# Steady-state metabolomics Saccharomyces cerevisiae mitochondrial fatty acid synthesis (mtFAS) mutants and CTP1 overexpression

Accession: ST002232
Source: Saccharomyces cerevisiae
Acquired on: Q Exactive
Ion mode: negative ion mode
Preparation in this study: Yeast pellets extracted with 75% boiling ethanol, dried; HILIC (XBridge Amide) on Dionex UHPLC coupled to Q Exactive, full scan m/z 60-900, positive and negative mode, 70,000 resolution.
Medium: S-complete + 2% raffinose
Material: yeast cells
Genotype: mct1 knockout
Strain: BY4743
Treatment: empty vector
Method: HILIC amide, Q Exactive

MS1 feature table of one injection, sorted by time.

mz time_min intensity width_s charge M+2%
269.070 8.32 4.7e6 2 - -
179.035 8.32 4.5e6 1 - -
133.051 8.32 3.5e6 1 - -
371.136 8.32 3.4e6 2 - -
207.089 8.32 2.9e6 2 - -
135.971 8.32 2.6e6 1 - -
115.040 8.32 2.5e6 1 - -
132.868 8.32 2.5e6 2 - -
202.072 8.32 2.5e6 1 - -
253.131 8.32 2.3e6 2 - -
115.921 8.32 2.2e6 1 - -
211.000 8.32 2.1e6 2 - -
109.041 8.32 6.0e6 1 - -
91.030 8.32 4.9e6 1 - -
130.041 8.32 4.2e6 1 - -
132.057 8.32 4.0e6 1 - -
145.052 8.32 3.6e6 1 - -
134.036 8.32 3.1e6 2 - -
120.057 8.32 2.9e6 1 - -
148.052 8.32 2.8e6 1 - -
107.037 8.32 2.7e6 2 - -
118.041 8.32 2.7e6 1 - -
131.037 8.32 2.5e6 1 - -
171.068 8.32 2.4e6 1 - -
90.010 8.32 2.3e6 2 - -
124.052 8.32 2.2e6 1 - -
105.046 8.32 2.2e6 1 - -
135.030 8.34 4.7e6 1 - -
130.041 8.34 4.2e6 1 - -
132.057 8.34 2.9e6 2 - -
120.057 8.34 2.8e6 1 - -
131.037 8.34 2.5e6 2 - -
157.052 8.34 2.4e6 2 - -
171.068 8.34 2.4e6 2 - -
106.041 8.36 1.0e7 1 - -
115.060 8.36 9.5e6 1 1 -
142.051 8.36 9.0e6 1 - -
175.061 8.36 6.5e6 3 - -
135.030 8.36 5.4e6 1 - -
229.048 8.36 5.3e6 4 1 -
155.046 8.36 3.4e6 1 - -
109.041 8.36 3.4e6 1 - -
128.036 8.36 3.3e6 1 - -
83.025 8.36 2.9e6 1 - -
111.020 8.36 2.9e6 1 - -
101.025 8.36 2.6e6 1 - -
89.025 8.36 2.5e6 1 - -
113.025 8.36 2.3e6 1 - -
98.025 8.36 2.3e6 1 - -
71.014 8.36 2.2e6 1 - -
179.056 8.36 2.1e6 1 - -
180.067 8.36 6.1e6 1 - -
116.929 8.36 3.9e6 1 - -
142.051 8.40 1.2e7 1 1 -
106.041 8.40 1.1e7 1 1 -
175.061 8.40 8.9e6 3 - -
135.030 8.40 5.8e6 1 - -
180.067 8.40 4.5e6 1 - -
116.929 8.40 4.5e6 1 - -
179.056 8.40 4.0e6 1 - -
109.041 8.40 3.7e6 1 - -
89.025 8.40 3.6e6 1 - -
111.020 8.40 3.4e6 1 - -
128.036 8.40 3.4e6 1 - -
101.025 8.40 2.9e6 1 - -
83.025 8.40 2.9e6 1 - -
113.025 8.40 2.8e6 1 - -
71.014 8.40 2.5e6 1 - -
91.030 8.40 2.1e6 1 - -
133.051 8.40 2.1e6 1 - -
155.046 8.40 4.3e6 3 - -
181.072 8.42 1.6e7 1 1 -
142.051 8.42 9.2e6 1 - -
115.060 8.42 8.8e6 1 1 -
109.041 8.42 4.1e6 1 - -
83.025 8.42 3.7e6 1 - -
91.030 8.42 3.3e6 1 - -
113.025 8.42 2.4e6 1 - -
130.041 8.42 2.3e6 1 - -
71.014 8.42 2.3e6 1 - -
111.020 8.42 2.3e6 1 - -
132.057 8.42 2.1e6 2 - -
101.025 8.42 2.1e6 1 - -
98.025 8.42 2.1e6 1 - -
229.048 8.43 6.8e6 3 - -
179.056 8.43 4.9e6 2 - -
89.025 8.43 4.4e6 1 - -
90.010 8.47 4.1e6 1 - -
130.041 8.47 3.4e6 1 1 -
131.037 8.47 3.1e6 1 - -
157.052 8.47 2.1e6 1 - -
229.048 8.47 1.4e7 2 1 2
116.929 8.47 5.3e6 2 - -
180.067 8.47 5.1e6 2 - -
175.061 8.47 1.5e7 1 1 1
181.072 8.47 1.1e7 2 1 7
179.056 8.47 7.8e6 1 1 4
142.051 8.47 6.7e6 1 1 17
135.030 8.47 5.7e6 1 - -
155.046 8.47 5.2e6 1 1 -
